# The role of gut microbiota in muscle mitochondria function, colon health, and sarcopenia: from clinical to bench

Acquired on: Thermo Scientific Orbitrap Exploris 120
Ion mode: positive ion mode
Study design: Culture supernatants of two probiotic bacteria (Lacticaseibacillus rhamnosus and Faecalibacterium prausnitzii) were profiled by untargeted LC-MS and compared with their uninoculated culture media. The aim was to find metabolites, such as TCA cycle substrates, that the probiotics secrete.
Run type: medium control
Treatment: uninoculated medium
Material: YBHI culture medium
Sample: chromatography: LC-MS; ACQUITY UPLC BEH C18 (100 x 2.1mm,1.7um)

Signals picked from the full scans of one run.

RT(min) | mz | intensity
2.83 | 212.1 | 1.8e6
2.83 | 859.5 | 7.2e5
2.83 | 904.5 | 5.0e5
2.84 | 1181.7 | 1.3e6
2.84 | 755.5 | 4.1e5
2.85 | 326.7 | 1.5e6
2.85 | 200.2 | 1.5e6
2.85 | 930.5 | 1.1e6
2.85 | 760.5 | 9.3e5
2.85 | 728.4 | 7.1e5
2.85 | 312.2 | 6.4e5
2.85 | 225.1 | 5.3e5
2.85 | 182.1 | 4.8e5
2.85 | 571.3 | 4.7e5
2.85 | 981.5 | 3.9e5
2.86 | 479.2 | 3.5e6
2.86 | 893.6 | 3.3e6
2.86 | 472.3 | 2.5e6
2.86 | 74.9 | 2.3e6
2.86 | 710.5 | 2.1e6
2.86 | 171.1 | 1.2e6
2.86 | 324.1 | 7.6e5
2.86 | 75.0 | 6.7e5
2.86 | 302.2 | 6.1e5
2.86 | 285.2 | 5.9e5
2.86 | 259.1 | 4.9e5
2.86 | 76.7 | 3.5e5
2.86 | 564.3 | 3.2e5
2.87 | 415.3 | 3.8e6
2.87 | 465.3 | 3.7e6
2.87 | 208.2 | 2.9e6
2.87 | 827.4 | 2.7e6
2.87 | 345.2 | 2.3e6
2.87 | 102.1 | 1.9e6
2.87 | 70.1 | 1.7e6
2.87 | 112.1 | 1.5e6
2.87 | 365.2 | 1.4e6
2.87 | 435.2 | 1.2e6
2.87 | 89.5 | 1.1e6
2.87 | 541.3 | 1.0e6
2.87 | 546.3 | 9.7e5
2.87 | 478.3 | 9.3e5
2.87 | 880.5 | 8.1e5
2.87 | 843.3 | 7.0e5
2.87 | 446.3 | 5.4e5
2.87 | 612.4 | 4.0e5
2.87 | 866.5 | 3.7e5
2.87 | 961.6 | 3.4e5
2.88 | 604.3 | 3.5e6
2.88 | 401.3 | 1.8e6
2.88 | 618.4 | 6.8e5
2.88 | 405.2 | 5.3e5
2.88 | 342.2 | 3.7e5
2.88 | 819.4 | 3.3e5
2.88 | 232.0 | 3.0e5
2.89 | 267.1 | 1.5e6
2.89 | 427.2 | 1.4e6
2.89 | 464.2 | 1.3e6
2.89 | 288.1 | 1.0e6
2.89 | 441.2 | 8.9e5
2.89 | 421.3 | 8.3e5
2.89 | 289.1 | 6.1e5
2.89 | 350.1 | 4.1e5
2.90 | 143.1 | 1.8e6
2.90 | 213.1 | 1.3e6
2.90 | 433.2 | 1.2e6
2.90 | 670.4 | 9.5e5
2.90 | 468.3 | 8.0e5
2.90 | 598.3 | 7.9e5
2.90 | 211.1 | 6.7e5
2.90 | 540.3 | 5.6e5
2.90 | 701.4 | 4.6e5
2.90 | 501.3 | 4.5e5
2.90 | 852.5 | 4.4e5
2.90 | 228.1 | 4.1e5
2.91 | 116.1 | 2.5e6
2.91 | 269.1 | 2.2e6
2.91 | 714.4 | 1.4e6
2.91 | 122.3 | 9.4e5
2.91 | 561.8 | 9.3e5
2.91 | 1138.5 | 8.8e5
2.91 | 233.2 | 8.6e5
2.91 | 122.4 | 5.6e5
2.91 | 518.8 | 5.6e5
2.91 | 625.4 | 5.3e5
2.91 | 590.3 | 5.0e5
2.91 | 129.1 | 4.9e5
2.91 | 255.1 | 3.5e5
2.91 | 353.2 | 3.4e5
2.91 | 172.1 | 2.9e5
2.93 | 561.3 | 3.2e6
2.93 | 723.4 | 1.9e6
2.93 | 510.3 | 8.8e5
2.93 | 745.4 | 6.6e5
2.93 | 656.4 | 5.0e5
2.93 | 349.2 | 3.8e5
2.93 | 626.4 | 3.7e5
2.93 | 811.5 | 3.4e5
2.93 | 862.5 | 3.2e5
2.94 | 587.3 | 3.2e6
2.94 | 407.3 | 1.5e6
2.94 | 492.3 | 8.6e5
2.94 | 315.2 | 7.7e5
2.94 | 460.3 | 6.6e5
2.94 | 419.2 | 5.2e5
2.94 | 609.3 | 4.5e5
2.94 | 512.3 | 3.7e5
2.94 | 529.3 | 3.6e5
2.94 | 155.1 | 3.5e5
2.94 | 987.5 | 3.3e5
2.94 | 508.3 | 2.9e5
2.94 | 496.3 | 2.4e5
2.95 | 238.2 | 3.2e6
2.95 | 602.4 | 3.1e6
2.95 | 474.3 | 2.0e6
2.95 | 275.1 | 2.0e6
2.95 | 212.1 | 1.5e6
2.95 | 298.1 | 1.4e6
2.95 | 202.1 | 1.1e6
2.95 | 224.2 | 1.0e6
2.95 | 549.3 | 9.8e5
2.95 | 147.1 | 7.1e5
2.95 | 500.3 | 6.2e5
2.95 | 312.2 | 5.7e5
2.95 | 545.3 | 5.5e5
2.95 | 188.2 | 4.8e5
2.95 | 538.3 | 4.5e5
2.95 | 293.2 | 4.0e5
2.95 | 336.2 | 3.7e5
2.95 | 500.8 | 3.5e5
2.95 | 504.3 | 3.3e5
2.95 | 382.2 | 3.2e5
2.95 | 821.5 | 3.2e5
2.95 | 142.0 | 2.9e5
2.95 | 623.9 | 2.9e5
2.95 | 210.1 | 2.9e5
2.95 | 240.1 | 2.8e5
2.95 | 327.2 | 2.7e5
2.96 | 402.2 | 3.5e6
2.96 | 357.2 | 1.3e6
2.96 | 373.3 | 1.2e6
2.96 | 395.2 | 1.1e6
2.96 | 785.4 | 6.8e5
2.96 | 505.3 | 6.4e5
2.96 | 181.1 | 5.0e5
2.96 | 424.2 | 3.6e5
2.96 | 141.1 | 2.7e5
2.97 | 340.2 | 3.4e6
2.97 | 126.0 | 2.0e6
2.97 | 227.1 | 1.7e6
2.97 | 787.4 | 1.5e6
2.97 | 435.2 | 1.4e6
2.97 | 676.4 | 1.4e6
2.97 | 431.2 | 1.2e6
2.97 | 535.3 | 1.0e6
2.97 | 408.2 | 1.0e6
2.97 | 197.1 | 7.3e5
2.97 | 763.4 | 6.7e5
2.97 | 218.1 | 6.3e5
2.97 | 906.4 | 5.2e5
2.97 | 360.2 | 4.4e5
2.97 | 809.4 | 4.2e5
2.97 | 822.5 | 3.8e5
2.97 | 879.5 | 3.1e5
2.97 | 555.3 | 3.1e5
2.98 | 318.2 | 1.4e6
2.98 | 550.3 | 6.9e5
2.98 | 157.1 | 6.2e5
2.98 | 345.2 | 5.3e5
2.98 | 199.1 | 4.6e5
2.99 | 264.1 | 2.5e6
2.99 | 201.1 | 2.2e6
2.99 | 278.1 | 1.9e6
2.99 | 187.1 | 8.5e5
2.99 | 864.5 | 7.2e5
2.99 | 159.1 | 4.8e5
2.99 | 800.4 | 3.1e5
3.00 | 709.4 | 2.5e6
3.00 | 388.2 | 2.2e6
3.00 | 268.1 | 1.9e6
3.00 | 965.6 | 1.9e6
3.00 | 720.4 | 1.8e6
3.00 | 775.4 | 1.7e6
3.00 | 513.3 | 1.6e6
3.00 | 483.3 | 1.5e6
3.00 | 491.3 | 1.5e6
3.00 | 692.3 | 1.4e6
3.00 | 300.2 | 1.3e6
3.00 | 234.1 | 1.1e6
3.00 | 148.1 | 9.4e5
3.00 | 752.4 | 8.1e5
3.00 | 169.1 | 7.8e5
3.00 | 527.3 | 7.4e5
3.00 | 751.4 | 7.4e5
3.00 | 807.5 | 7.2e5
3.00 | 810.5 | 4.7e5
3.00 | 605.4 | 3.9e5
3.01 | 251.1 | 3.7e6
3.01 | 850.4 | 2.0e6
3.01 | 745.4 | 1.9e6
3.01 | 741.4 | 1.6e6
3.01 | 365.2 | 1.6e6
3.01 | 378.2 | 1.5e6
3.01 | 728.3 | 1.4e6
3.01 | 557.3 | 1.2e6
3.01 | 370.2 | 9.9e5
3.01 | 433.2 | 9.6e5
3.01 | 223.2 | 9.5e5
3.01 | 409.2 | 9.0e5
3.01 | 937.5 | 9.0e5
3.01 | 810.0 | 8.6e5
3.01 | 639.3 | 8.5e5
3.01 | 253.1 | 8.3e5
3.01 | 559.3 | 8.0e5
3.01 | 475.3 | 6.9e5
3.01 | 374.2 | 6.4e5
3.01 | 551.3 | 5.4e5
3.01 | 539.3 | 5.2e5
3.01 | 110.1 | 5.0e5
3.01 | 905.5 | 4.6e5
3.01 | 432.2 | 4.5e5
3.01 | 536.3 | 4.4e5
3.01 | 173.1 | 4.4e5
3.01 | 78.5 | 4.4e5
3.01 | 543.3 | 3.9e5
3.01 | 429.2 | 3.4e5
3.01 | 658.3 | 3.2e5
3.01 | 791.4 | 3.0e5
3.03 | 306.2 | 3.2e6
3.03 | 358.2 | 2.8e6
3.03 | 678.3 | 2.8e5
3.03 | 497.2 | 2.6e5
3.04 | 328.1 | 1.6e6
3.04 | 361.2 | 5.7e5
3.05 | 307.1 | 3.7e6
3.05 | 404.2 | 3.4e6
3.05 | 195.1 | 3.4e6
3.05 | 284.1 | 3.1e6
3.05 | 144.1 | 2.7e6
3.05 | 228.2 | 2.3e6
3.05 | 123.0 | 2.0e6
3.05 | 331.2 | 1.9e6
3.05 | 369.2 | 1.8e6
3.05 | 147.0 | 1.8e6
3.05 | 326.2 | 1.8e6
3.05 | 351.2 | 1.7e6
3.05 | 744.3 | 1.6e6
3.05 | 373.3 | 1.6e6
3.05 | 343.2 | 1.3e6
3.05 | 635.3 | 1.3e6
3.05 | 488.3 | 1.3e6
3.05 | 381.2 | 1.2e6
3.05 | 673.3 | 1.1e6
3.05 | 1001.5 | 9.4e5
3.05 | 655.3 | 9.3e5
3.05 | 739.4 | 9.1e5
3.05 | 344.1 | 8.1e5
3.05 | 546.3 | 7.6e5
3.05 | 524.3 | 7.3e5
3.05 | 777.4 | 6.7e5
3.05 | 314.1 | 6.2e5
3.05 | 607.4 | 6.1e5
3.05 | 761.4 | 5.8e5
3.05 | 477.2 | 5.0e5
3.05 | 616.3 | 5.0e5
3.05 | 892.4 | 3.1e5
3.05 | 499.3 | 2.6e5
3.07 | 455.2 | 1.5e6
3.07 | 294.1 | 6.3e5
3.08 | 258.0 | 2.9e6
3.08 | 396.2 | 2.6e6
3.08 | 652.3 | 2.3e6
3.08 | 401.9 | 2.1e6
3.08 | 208.0 | 1.8e6
3.08 | 146.1 | 1.8e6
3.08 | 304.0 | 1.6e6
3.08 | 597.9 | 1.5e6
3.08 | 257.0 | 1.3e6
3.08 | 499.9 | 1.2e6
3.08 | 167.0 | 1.2e6
3.08 | 156.0 | 1.0e6
3.08 | 472.1 | 8.6e5
3.08 | 359.2 | 7.7e5
3.08 | 186.1 | 6.9e5
3.08 | 404.0 | 6.8e5
3.08 | 599.9 | 4.2e5
3.08 | 356.0 | 3.0e5
3.08 | 315.0 | 2.7e5
3.08 | 226.0 | 2.5e5
3.09 | 175.1 | 3.2e6
3.09 | 349.0 | 2.8e6
3.09 | 750.2 | 1.5e6
3.09 | 544.9 | 1.0e6
3.09 | 848.2 | 8.7e5
3.09 | 447.0 | 8.7e5
3.09 | 405.1 | 8.1e5
3.09 | 642.9 | 8.0e5
3.09 | 263.0 | 7.4e5
3.09 | 740.9 | 6.8e5
3.09 | 752.2 | 6.6e5
3.09 | 550.3 | 6.5e5
3.09 | 129.1 | 6.3e5
3.09 | 453.9 | 5.3e5
3.09 | 277.9 | 3.8e5
3.09 | 306.2 | 3.7e5
3.09 | 315.9 | 2.8e5
3.09 | 518.0 | 2.8e5
3.09 | 210.0 | 2.7e5
3.10 | 920.8 | 2.7e6
3.10 | 372.9 | 2.1e6
3.10 | 668.8 | 1.4e6
3.10 | 246.1 | 1.4e6
3.10 | 347.2 | 1.3e6
3.10 | 862.7 | 1.3e6
3.10 | 826.8 | 1.1e6
3.10 | 1018.7 | 1.1e6
3.10 | 284.1 | 1.0e6
3.10 | 1020.7 | 1.0e6
3.10 | 322.1 | 1.0e6
3.10 | 736.9 | 9.8e5
3.10 | 960.7 | 8.0e5
3.10 | 292.9 | 8.0e5
3.10 | 374.8 | 7.1e5
3.10 | 924.7 | 6.8e5
3.10 | 420.0 | 5.2e5
3.10 | 1116.7 | 5.0e5
3.10 | 1022.7 | 4.3e5
3.10 | 521.2 | 4.2e5
3.10 | 140.9 | 3.9e5
3.10 | 362.9 | 3.3e5
3.10 | 793.8 | 3.2e5
3.10 | 696.8 | 3.1e5
3.10 | 881.8 | 3.0e5
3.10 | 112.9 | 2.9e5
3.10 | 610.8 | 2.8e5
3.10 | 382.1 | 2.5e5
3.10 | 220.9 | 2.4e5
3.11 | 683.9 | 3.8e6
3.11 | 389.9 | 3.4e6
3.11 | 585.9 | 3.2e6
3.11 | 824.8 | 3.1e6
3.11 | 779.8 | 2.8e6
3.11 | 336.9 | 2.3e6
3.11 | 838.4 | 2.2e6
3.11 | 487.9 | 2.0e6
3.11 | 922.8 | 1.9e6
3.11 | 877.8 | 1.7e6
3.11 | 781.8 | 1.7e6
3.11 | 914.4 | 1.6e6
3.11 | 292.0 | 1.4e6
3.11 | 879.8 | 1.1e6
3.11 | 70.1 | 1.0e6
3.11 | 238.9 | 9.7e5
3.11 | 341.1 | 9.0e5
3.11 | 443.0 | 8.2e5
3.11 | 975.8 | 8.2e5
3.11 | 540.9 | 7.6e5
3.11 | 345.0 | 7.0e5
3.11 | 977.8 | 6.5e5
3.11 | 379.1 | 4.2e5
3.11 | 834.8 | 4.0e5
3.11 | 427.9 | 4.0e5
3.11 | 318.9 | 3.6e5
3.11 | 543.0 | 3.5e5
3.11 | 1060.7 | 3.3e5
3.11 | 80.5 | 3.2e5
3.11 | 1073.8 | 3.1e5
3.11 | 871.4 | 2.4e5
3.11 | 836.9 | 2.4e5
3.13 | 666.8 | 2.6e6
3.13 | 493.2 | 2.3e6
3.13 | 764.7 | 2.3e6
3.13 | 470.8 | 1.9e6
3.13 | 766.7 | 1.6e6
3.13 | 531.2 | 1.3e6
3.13 | 568.8 | 1.3e6
3.13 | 864.7 | 1.1e6
3.13 | 472.8 | 9.6e5
3.13 | 569.1 | 8.4e5
3.13 | 962.7 | 8.2e5
3.13 | 1012.3 | 7.7e5
3.13 | 819.8 | 6.3e5
3.13 | 570.8 | 5.4e5
3.13 | 213.0 | 5.3e5
3.13 | 476.7 | 4.4e5
3.13 | 1058.7 | 4.2e5
3.13 | 1017.7 | 4.0e5
3.13 | 670.8 | 3.9e5
3.13 | 768.7 | 3.5e5
3.13 | 745.8 | 3.5e5
3.13 | 525.8 | 3.4e5
3.13 | 1014.3 | 3.1e5
3.13 | 721.6 | 2.5e5
3.13 | 1110.3 | 2.5e5
3.13 | 863.0 | 2.4e5
3.14 | 290.9 | 2.7e6
3.14 | 178.9 | 2.6e6
3.14 | 423.1 | 9.4e5
3.14 | 460.1 | 6.4e5
3.14 | 96.9 | 5.9e5
